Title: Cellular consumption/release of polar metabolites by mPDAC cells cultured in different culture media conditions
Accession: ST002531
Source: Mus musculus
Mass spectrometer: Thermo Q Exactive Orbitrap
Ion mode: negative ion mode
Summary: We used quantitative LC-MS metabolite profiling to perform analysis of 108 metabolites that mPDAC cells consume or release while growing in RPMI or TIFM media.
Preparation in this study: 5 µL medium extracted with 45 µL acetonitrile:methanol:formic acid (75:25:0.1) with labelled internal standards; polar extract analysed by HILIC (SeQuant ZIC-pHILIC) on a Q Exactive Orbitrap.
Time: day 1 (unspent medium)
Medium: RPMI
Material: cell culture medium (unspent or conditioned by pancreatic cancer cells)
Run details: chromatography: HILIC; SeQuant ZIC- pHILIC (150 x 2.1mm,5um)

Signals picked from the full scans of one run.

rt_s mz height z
383 233.976 2.3e4 -
383 115.922 2.2e4 -
383 186.960 2.2e4 -
383 159.888 2.1e4 -
385 314.933 7.1e4 1
385 339.930 5.9e4 1
385 391.911 3.6e4 -
385 133.924 2.5e4 -
385 421.879 1.8e4 -
386 315.930 4.6e4 -
386 357.941 4.0e4 -
386 638.178 3.0e4 -
386 668.091 2.3e4 -
386 668.607 2.1e4 -
386 90.972 2.0e4 -
386 221.156 1.8e4 -
387 152.920 2.2e4 -
387 93.010 2.1e4 -
387 753.671 1.8e4 -
388 76.971 1.5e5 -
388 157.977 3.8e4 -
389 356.174 2.9e4 -
389 205.874 1.9e4 -
389 197.735 1.9e4 -
391 463.907 1.9e4 -
392 143.036 2.4e4 -
393 215.066 7.2e4 -
393 398.876 2.2e4 -
393 81.046 2.1e4 -
393 214.071 1.8e4 -
394 130.084 1.7e5 -
394 283.166 3.3e4 -
394 138.971 3.2e4 -
394 130.068 2.8e4 -
394 134.974 2.7e4 -
394 553.889 2.4e4 -
394 138.021 1.9e4 -
394 281.251 1.8e4 -
395 91.023 1.9e4 -
395 159.483 1.8e4 -
395 523.383 1.8e4 -
395 753.660 1.8e4 -
397 159.541 3.3e4 -
397 424.078 2.9e4 -
397 170.082 2.1e4 -
397 103.041 1.9e4 -
397 165.079 1.9e4 -
398 136.108 1.0e5 -
398 131.085 8.2e4 -
398 159.603 1.9e4 -
399 334.060 1.2e5 -
399 130.103 5.9e4 -
399 130.076 5.6e4 -
399 130.073 4.4e4 -
399 91.032 2.5e4 -
399 340.964 2.0e4 -
399 94.992 2.0e4 -
399 114.020 1.9e4 -
400 304.055 1.7e5 -
400 76.971 1.6e5 -
400 139.026 4.2e4 -
400 130.111 2.2e4 -
400 116.036 2.1e4 -
400 85.197 2.1e4 -
400 337.900 2.0e4 -
400 98.810 1.9e4 -
400 168.051 1.9e4 -
401 139.020 1.0e5 -
401 132.093 7.4e4 -
401 226.077 4.0e4 -
401 132.095 3.1e4 -
401 333.039 2.8e4 -
401 199.956 2.1e4 -
401 301.123 1.9e4 -
402 293.046 2.2e4 -
404 355.047 3.3e4 -
404 270.066 3.0e4 -
404 300.872 2.9e4 -
404 188.976 2.3e4 -
404 119.036 2.1e4 -
405 662.390 2.0e4 -
405 453.016 1.9e4 -
405 230.014 1.9e4 -
406 310.099 9.4e4 -
406 166.083 6.4e4 -
406 159.545 3.6e4 -
406 159.067 2.2e4 -
406 464.141 2.0e4 -
406 219.079 1.8e4 -
407 126.906 1.4e5 -
407 194.941 2.4e4 -
407 159.602 2.3e4 -
407 187.063 2.0e4 -
407 115.921 1.9e4 -
408 177.042 2.2e4 -
410 244.033 5.0e4 -
410 149.043 2.4e4 -
410 865.160 2.0e4 -
410 400.107 2.0e4 -
411 399.989 4.3e4 -
